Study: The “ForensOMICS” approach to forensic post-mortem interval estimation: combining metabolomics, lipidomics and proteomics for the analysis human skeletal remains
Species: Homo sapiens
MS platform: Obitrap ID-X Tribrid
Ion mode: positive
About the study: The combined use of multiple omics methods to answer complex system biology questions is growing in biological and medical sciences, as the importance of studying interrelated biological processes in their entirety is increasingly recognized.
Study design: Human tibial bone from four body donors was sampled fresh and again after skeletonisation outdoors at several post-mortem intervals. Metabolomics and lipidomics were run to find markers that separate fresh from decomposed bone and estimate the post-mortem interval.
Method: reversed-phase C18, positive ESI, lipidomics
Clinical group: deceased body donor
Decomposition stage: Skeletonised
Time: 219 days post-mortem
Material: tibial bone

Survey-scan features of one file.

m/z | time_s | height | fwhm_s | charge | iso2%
448.8408 | 589 | 1.8e5 | 10 | - | -
834.6815 | 590 | 3.6e5 | 5 | 1 | -
794.6887 | 590 | 2.4e5 | 7 | 1 | -
698.6104 | 591 | 4.6e5 | 6 | 1 | -
763.6231 | 591 | 2.4e5 | 5 | - | -
727.5676 | 592 | 8.5e5 | 5 | 1 | 15
749.5486 | 592 | 6.6e5 | 5 | 1 | -
817.7184 | 592 | 4.6e5 | 6 | 1 | -
578.5311 | 592 | 3.9e5 | 6 | 1 | -
627.4382 | 592 | 2.3e5 | 20 | - | -
723.6304 | 593 | 9.3e5 | 5 | - | -
693.6883 | 593 | 9.0e5 | 4 | 1 | -
654.6411 | 593 | 8.0e5 | 4 | 1 | -
786.6986 | 593 | 5.5e5 | 7 | 1 | -
828.7602 | 593 | 3.6e5 | 9 | 1 | -
934.2916 | 593 | 3.0e5 | 3 | 1 | -
1118.8218 | 593 | 2.3e5 | 7 | 1 | -
692.6670 | 593 | 2.0e5 | 4 | - | -
718.5291 | 593 | 2.0e5 | 19 | - | -
742.6441 | 593 | 4.7e5 | 5 | - | -
805.5733 | 594 | 1.9e5 | 14 | - | -
769.5824 | 595 | 9.7e5 | 6 | 1 | 19
620.5781 | 595 | 8.8e5 | 4 | 1 | -
749.6074 | 595 | 4.0e5 | 5 | 1 | -
628.5889 | 595 | 2.2e5 | 3 | - | -
633.5445 | 595 | 2.1e5 | 4 | - | -
606.6182 | 595 | 9.7e5 | 5 | 1 | -
741.6411 | 595 | 8.0e5 | 7 | - | -
652.6253 | 595 | 6.5e5 | 5 | 1 | -
595.4736 | 595 | 4.4e5 | 4 | 1 | -
696.6519 | 595 | 4.3e5 | 4 | 1 | -
945.6528 | 595 | 4.0e5 | 6 | - | -
634.6150 | 595 | 3.7e5 | 5 | - | -
880.6165 | 595 | 3.6e5 | 7 | - | -
640.5361 | 595 | 3.5e5 | 8 | 1 | -
830.7161 | 595 | 3.3e5 | 5 | 1 | -
666.6423 | 595 | 3.1e5 | 8 | 1 | -
921.6941 | 595 | 3.1e5 | 5 | - | -
443.3376 | 595 | 3.0e5 | 6 | - | -
789.6205 | 595 | 2.8e5 | 7 | - | -
664.6252 | 595 | 2.7e5 | 5 | - | -
866.5999 | 595 | 2.5e5 | 5 | - | -
668.6768 | 595 | 2.4e5 | 4 | - | -
642.4453 | 595 | 2.3e5 | 16 | - | -
814.6368 | 595 | 2.2e5 | 4 | - | -
788.7055 | 595 | 2.1e5 | 8 | - | -
994.7538 | 595 | 1.8e5 | 29 | - | -
674.6460 | 596 | 2.1e5 | 6 | - | -
583.7464 | 596 | 1.8e5 | 7 | - | -
729.7099 | 597 | 1.0e6 | 5 | 1 | 18
635.6184 | 597 | 2.4e5 | 4 | - | -
994.8145 | 597 | 9.5e5 | 5 | 1 | 24
667.6727 | 597 | 4.6e5 | 5 | - | -
675.6495 | 597 | 2.5e5 | 2 | - | -
842.7082 | 598 | 9.2e5 | 4 | 1 | 22
637.6046 | 598 | 4.5e5 | 3 | 1 | -
829.7207 | 598 | 4.0e5 | 6 | - | -
828.7239 | 598 | 3.1e5 | 4 | - | -
648.5274 | 598 | 2.1e5 | 3 | - | -
652.1257 | 598 | 2.0e5 | 4 | - | -
444.3342 | 598 | 1.8e5 | 26 | - | -
796.7036 | 598 | 6.1e5 | 8 | - | -
768.6727 | 598 | 4.8e5 | 5 | 1 | -
559.5940 | 598 | 4.2e5 | 6 | - | -
754.6939 | 598 | 3.4e5 | 5 | - | -
719.5778 | 599 | 2.8e5 | 6 | 1 | -
610.6155 | 600 | 2.5e5 | 5 | - | -
755.6984 | 600 | 1.9e5 | 4 | - | -
553.7267 | 601 | 5.0e5 | 5 | - | -
797.7073 | 601 | 4.8e5 | 7 | - | -
770.7250 | 601 | 4.7e5 | 5 | 1 | -
822.7196 | 601 | 4.1e5 | 9 | - | -
1097.7989 | 601 | 3.8e5 | 6 | - | -
794.6883 | 601 | 3.2e5 | 10 | - | -
864.6265 | 601 | 3.1e5 | 9 | - | -
1126.8338 | 601 | 3.0e5 | 4 | - | -
531.3885 | 601 | 2.6e5 | 6 | - | -
814.7136 | 601 | 2.5e5 | 3 | 1 | -
952.7980 | 601 | 2.3e5 | 8 | 1 | -
750.6602 | 601 | 2.3e5 | 3 | - | -
950.7265 | 601 | 2.3e5 | 5 | - | -
539.7200 | 601 | 2.3e5 | 3 | - | -
754.6145 | 601 | 2.3e5 | 5 | - | -
782.6454 | 601 | 2.2e5 | 3 | - | -
881.1193 | 601 | 2.1e5 | 5 | - | -
589.6039 | 601 | 2.0e5 | 5 | - | -
725.6679 | 601 | 1.9e5 | 5 | - | -
680.8084 | 603 | 2.2e5 | 7 | - | -
932.7926 | 604 | 4.9e5 | 9 | 1 | -
934.8069 | 604 | 3.6e5 | 11 | 1 | -
906.7734 | 604 | 3.5e5 | 6 | - | -
960.8230 | 604 | 3.2e5 | 12 | 1 | -
665.7987 | 604 | 2.9e5 | 5 | - | -
904.7609 | 604 | 2.4e5 | 9 | 1 | -
573.6098 | 604 | 2.0e5 | 5 | - | -
695.5083 | 604 | 2.0e5 | 5 | - | -
848.6929 | 604 | 2.0e5 | 5 | - | -
664.5894 | 604 | 7.7e5 | 5 | 1 | -
757.7566 | 604 | 4.8e5 | 5 | 1 | -
958.8087 | 604 | 2.3e5 | 13 | 1 | -
